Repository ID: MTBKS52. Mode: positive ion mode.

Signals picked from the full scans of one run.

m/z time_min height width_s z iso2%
149.022 19.06 5.1e0 3 - -
139.964 19.07 2.0e1 3 - -
151.949 19.07 6.1e0 3 - -
153.951 19.08 6.1e0 4 - -
259.889 19.08 4.1e0 5 - -
258.893 19.09 2.2e1 4 - -
107.955 19.10 2.1e1 7 1 -
149.948 19.10 1.1e1 5 - -
154.971 19.11 1.1e1 3 - -
111.975 19.11 9.4e0 4 - -
135.946 19.12 3.7e1 11 - -
149.029 19.13 3.0e0 5 - -
100.932 19.14 1.0e1 4 - -
297.085 19.14 6.1e0 3 - -
158.001 19.14 6.1e0 7 - -
114.073 19.14 3.0e0 3 - -
136.959 19.15 4.1e0 4 - -
101.961 19.15 7.9e0 5 - -
142.962 19.16 2.0e1 10 - -
105.935 19.16 6.1e0 3 - -
246.869 19.17 1.0e1 6 - -
131.976 19.18 5.1e0 3 - -
146.942 19.20 1.9e1 5 - -
159.967 19.20 1.6e1 6 - -
133.955 19.21 8.1e0 3 - -
186.956 19.22 3.4e1 4 - -
117.934 19.22 3.3e1 9 - -
106.996 19.22 5.1e0 5 - -
107.952 19.24 1.9e1 9 - -
115.969 19.24 7.1e0 10 - -
155.969 19.25 3.0e0 2 - -
156.969 19.25 7.1e0 3 - -
163.941 19.26 2.4e1 10 - -
146.937 19.26 1.9e1 10 - -
138.972 19.26 5.1e0 4 - -
301.873 19.27 4.1e0 3 - -
145.959 19.28 1.3e1 3 - -
140.963 19.28 6.1e0 4 - -
156.965 19.31 7.1e0 4 - -
303.878 19.31 6.1e0 5 - -
100.935 19.31 6.1e0 3 - -
193.915 19.31 6.1e0 5 - -
126.962 19.32 6.1e0 4 - -
112.955 19.32 6.1e0 5 - -
142.963 19.33 1.5e1 7 - -
111.033 19.34 4.1e0 6 - -
112.962 19.35 8.3e0 5 - -
149.952 19.36 4.1e0 3 - -
100.932 19.37 1.3e1 4 - -
241.892 19.38 1.2e1 5 - -
130.012 19.39 6.1e0 4 - -
137.959 19.40 5.3e0 3 - -
139.960 19.41 1.4e1 7 - -
184.987 19.42 8.1e0 5 - -
